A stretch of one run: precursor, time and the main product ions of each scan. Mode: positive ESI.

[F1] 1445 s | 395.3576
[83.084, 7]
[85.104, 5]
[95.083, 7]
[97.101, 7]
[131.084, 6]
[145.101, 7]
[147.116, 10]
[159.116, 11]
[199.152, 4]
[213.157, 5]
[259.121, 4]
[293.181, 5]
[293.241, 8]
[376.257, 98]
[376.419, 8]
[377.261, 100]
[378.264, 12]
[379.269, 4]

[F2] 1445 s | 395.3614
[81.068, 6]
[83.085, 4]
[85.103, 5]
[95.084, 6]
[107.081, 4]
[135.118, 5]
[145.096, 10]
[147.118, 6]
[148.125, 5]
[159.123, 4]
[173.149, 4]
[186.145, 4]
[213.149, 5]
[302.184, 5]
[376.256, 100]
[377.261, 76]
[378.266, 12]
[379.260, 6]

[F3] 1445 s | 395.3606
[71.082, 7]
[81.068, 11]
[97.100, 5]
[107.083, 6]
[109.099, 7]
[117.072, 7]
[121.105, 7]
[133.099, 6]
[145.099, 10]
[147.117, 8]
[159.115, 12]
[173.134, 8]
[294.184, 5]
[302.221, 5]
[376.257, 100]
[377.256, 87]
[377.383, 7]
[378.267, 16]

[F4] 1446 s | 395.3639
[67.052, 5]
[81.069, 11]
[85.100, 6]
[91.056, 5]
[109.100, 9]
[123.116, 5]
[145.100, 6]
[147.118, 7]
[149.131, 4]
[159.111, 9]
[171.113, 4]
[199.148, 5]
[201.158, 5]
[254.218, 4]
[376.257, 100]
[377.261, 82]
[378.266, 15]
[395.367, 12]

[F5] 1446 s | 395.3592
[67.051, 4]
[81.066, 6]
[95.084, 4]
[97.102, 5]
[105.069, 4]
[107.084, 6]
[133.098, 10]
[145.108, 10]
[145.134, 6]
[147.116, 9]
[159.118, 5]
[173.133, 4]
[293.183, 5]
[294.193, 4]
[302.199, 4]
[376.260, 100]
[377.258, 81]
[378.258, 11]

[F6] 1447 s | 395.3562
[67.054, 4]
[79.053, 3]
[81.064, 4]
[95.083, 5]
[111.114, 4]
[121.121, 4]
[133.099, 5]
[147.114, 6]
[148.112, 3]
[159.117, 6]
[161.123, 3]
[292.194, 3]
[376.256, 100]
[376.395, 4]
[377.260, 60]
[378.268, 12]

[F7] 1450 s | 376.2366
[209.121, 30]
[218.125, 31]
[292.204, 100]
[293.191, 59]
[302.181, 81]
[302.228, 47]
[303.178, 35]
[358.242, 34]

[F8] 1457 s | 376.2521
[292.203, 45]
[293.181, 100]
[302.186, 68]
[303.188, 34]
[358.232, 38]

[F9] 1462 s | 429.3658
[95.083, 10]
[109.103, 7]
[135.085, 5]
[155.103, 6]
[175.108, 11]
[177.157, 6]
[257.182, 7]
[275.262, 7]
[295.235, 7]
[383.370, 6]
[393.339, 9]
[411.365, 9]
[412.388, 7]
[429.369, 100]

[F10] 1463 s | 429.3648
[85.099, 8]
[95.087, 8]
[123.115, 7]
[137.143, 7]
[149.130, 6]
[151.161, 4]
[157.105, 6]
[160.114, 5]
[161.116, 5]
[175.109, 13]
[187.128, 7]
[243.176, 6]
[331.289, 6]
[393.318, 7]
[394.428, 5]
[411.361, 11]
[412.365, 5]
[429.370, 100]

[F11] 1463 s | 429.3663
[81.068, 6]
[109.103, 11]
[133.115, 7]
[147.109, 6]
[151.101, 6]
[159.118, 6]
[163.148, 7]
[173.132, 6]
[175.104, 10]
[197.137, 7]
[242.079, 6]
[253.190, 10]
[271.180, 7]
[331.311, 7]
[393.355, 6]
[411.366, 12]
[412.364, 7]
[429.371, 100]

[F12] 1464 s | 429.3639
[69.069, 10]
[81.068, 5]
[93.067, 11]
[107.082, 7]
[147.110, 5]
[149.101, 6]
[155.108, 8]
[163.145, 5]
[175.114, 8]
[195.142, 5]
[211.137, 6]
[262.255, 5]
[302.263, 7]
[331.286, 5]
[340.397, 6]
[393.335, 8]
[411.370, 16]
[429.369, 100]

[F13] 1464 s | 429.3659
[67.063, 5]
[81.068, 24]
[85.099, 8]
[95.083, 19]
[123.118, 9]
[163.141, 5]
[165.125, 5]
[173.144, 5]
[175.110, 6]
[189.119, 5]
[201.161, 7]
[213.172, 5]
[253.197, 5]
[393.352, 5]
[393.397, 8]
[411.358, 24]
[412.374, 6]
[429.368, 100]

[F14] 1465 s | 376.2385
[276.172, 29]
[293.200, 22]
[302.186, 100]

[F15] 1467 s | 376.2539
[210.109, 6]
[292.192, 9]
[293.185, 16]
[302.178, 19]
[303.184, 7]
[358.253, 12]
[376.254, 100]

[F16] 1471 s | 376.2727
[209.125, 47]
[292.211, 100]
[293.196, 90]
[294.178, 39]
[302.200, 65]
[303.189, 40]
[358.260, 39]

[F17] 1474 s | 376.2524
[275.169, 43]
[293.187, 31]
[293.253, 30]
[302.187, 100]
[359.245, 32]

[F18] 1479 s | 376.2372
[209.126, 66]
[292.213, 84]
[293.188, 44]
[294.203, 45]
[302.182, 100]
[303.190, 37]
[339.281, 39]

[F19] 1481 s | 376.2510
[161.171, 26]
[209.125, 44]
[292.208, 37]
[293.182, 100]
[302.176, 71]
[358.241, 46]

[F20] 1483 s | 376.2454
[145.082, 34]
[209.126, 40]
[292.212, 59]
[293.192, 52]
[293.243, 36]
[302.186, 100]

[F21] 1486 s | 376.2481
[209.146, 58]
[210.128, 60]
[275.172, 44]
[292.192, 87]
[293.192, 56]
[302.186, 100]
[358.231, 58]

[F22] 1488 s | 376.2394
[209.119, 31]
[209.221, 24]
[292.205, 78]
[293.192, 83]
[302.184, 100]
[303.205, 26]

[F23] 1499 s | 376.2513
[209.128, 7]
[292.201, 6]
[293.181, 14]
[302.187, 19]
[303.179, 5]
[358.243, 5]
[376.257, 100]

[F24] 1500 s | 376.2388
[209.123, 38]
[210.132, 37]
[292.203, 53]
[293.183, 95]
[302.179, 100]
[303.179, 32]
[304.188, 31]

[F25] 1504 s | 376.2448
[73.023, 29]
[209.132, 30]
[210.119, 38]
[293.194, 26]
[294.188, 29]
[302.183, 100]
[302.234, 29]

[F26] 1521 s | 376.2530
[209.121, 7]
[275.167, 6]
[292.189, 10]
[293.190, 11]
[302.170, 7]
[302.217, 6]
[374.218, 5]
[376.256, 100]

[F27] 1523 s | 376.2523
[209.147, 31]
[209.179, 28]
[275.284, 28]
[292.191, 74]
[293.197, 60]
[294.207, 30]
[302.183, 100]
[358.251, 31]

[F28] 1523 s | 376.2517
[209.132, 43]
[210.119, 59]
[274.219, 37]
[292.205, 100]
[293.188, 78]
[302.184, 98]
[358.241, 37]

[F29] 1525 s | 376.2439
[182.234, 33]
[292.194, 80]
[292.245, 35]
[293.163, 32]
[293.203, 29]
[302.178, 100]
[303.189, 34]

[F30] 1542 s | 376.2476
[209.134, 48]
[244.960, 28]
[292.200, 100]
[293.183, 28]
[302.181, 76]
[303.290, 24]
[331.223, 26]
[358.254, 29]

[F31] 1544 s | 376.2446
[209.128, 39]
[218.138, 35]
[275.172, 48]
[292.201, 31]
[293.186, 50]
[302.180, 100]
[303.171, 28]

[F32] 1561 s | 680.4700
[209.104, 4]
[495.252, 5]
[551.298, 11]
[551.346, 10]
[552.332, 8]
[607.381, 35]
[608.397, 15]
[663.453, 100]
[663.646, 6]
[664.455, 46]
[665.447, 10]
[666.455, 5]

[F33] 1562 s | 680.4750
[551.331, 9]
[552.318, 4]
[607.386, 26]
[608.388, 21]
[609.520, 3]
[663.449, 100]
[664.455, 46]
[665.452, 10]
[666.464, 4]

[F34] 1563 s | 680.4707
[495.265, 5]
[551.327, 5]
[551.403, 4]
[552.335, 3]
[607.388, 35]
[608.384, 13]
[663.450, 100]
[664.452, 43]
[664.623, 3]
[665.449, 13]
[665.546, 5]

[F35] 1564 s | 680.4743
[495.253, 3]
[496.289, 3]
[511.400, 2]
[551.323, 13]
[551.438, 3]
[551.578, 2]
[552.333, 8]
[602.367, 3]
[607.390, 36]
[608.395, 20]
[609.388, 4]
[663.444, 100]
[664.189, 3]
[664.453, 61]
[665.451, 18]
[665.888, 2]

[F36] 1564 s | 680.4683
[495.256, 3]
[551.328, 9]
[552.339, 6]
[607.391, 34]
[608.384, 13]
[609.410, 2]
[663.449, 100]
[664.458, 46]
[664.666, 3]
[665.451, 16]
[666.437, 2]

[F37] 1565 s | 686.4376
[397.413, 11]
[686.428, 100]

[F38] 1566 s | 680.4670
[171.110, 2]
[495.262, 3]
[551.325, 10]
[552.338, 4]
[605.402, 2]
[607.385, 39]
[608.397, 13]
[609.393, 4]
[663.451, 100]
[663.804, 4]
[664.455, 40]
[664.655, 4]
[665.448, 17]

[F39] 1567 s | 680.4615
[495.255, 4]
[551.324, 9]
[552.330, 3]
[553.342, 3]
[607.384, 31]
[608.390, 12]
[609.398, 3]
[663.453, 100]
[664.457, 45]
[665.461, 10]

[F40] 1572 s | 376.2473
[209.132, 31]
[274.197, 37]
[292.199, 77]
[293.185, 49]
[295.187, 38]
[302.191, 100]

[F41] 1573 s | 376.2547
[292.203, 7]
[293.183, 10]
[302.190, 26]
[376.259, 100]

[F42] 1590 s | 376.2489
[209.215, 43]
[292.200, 100]
[293.195, 42]
[302.191, 68]
[358.335, 44]

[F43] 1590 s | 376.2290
[209.127, 35]
[292.197, 38]
[293.279, 20]
[302.183, 100]
[302.224, 49]
[320.253, 31]
[358.191, 24]

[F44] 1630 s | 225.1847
[81.041, 6]
[82.049, 7]
[95.060, 46]
[96.066, 5]
[109.073, 13]
[110.085, 16]
[121.078, 15]
[123.088, 7]
[137.105, 9]
[151.124, 6]
[207.184, 100]
[208.183, 14]

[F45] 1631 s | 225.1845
[81.043, 5]
[82.050, 19]
[95.060, 65]
[96.065, 10]
[109.076, 18]
[110.079, 13]
[121.073, 6]
[123.096, 7]
[136.096, 7]
[138.109, 11]
[139.125, 6]
[151.125, 6]
[207.184, 100]
[208.192, 12]

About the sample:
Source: Eremophila recurva
Acquired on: micrOTOF-Q II
Sample: material: leaf extract; phylogenetic clade: h10; setting: eremean
Title: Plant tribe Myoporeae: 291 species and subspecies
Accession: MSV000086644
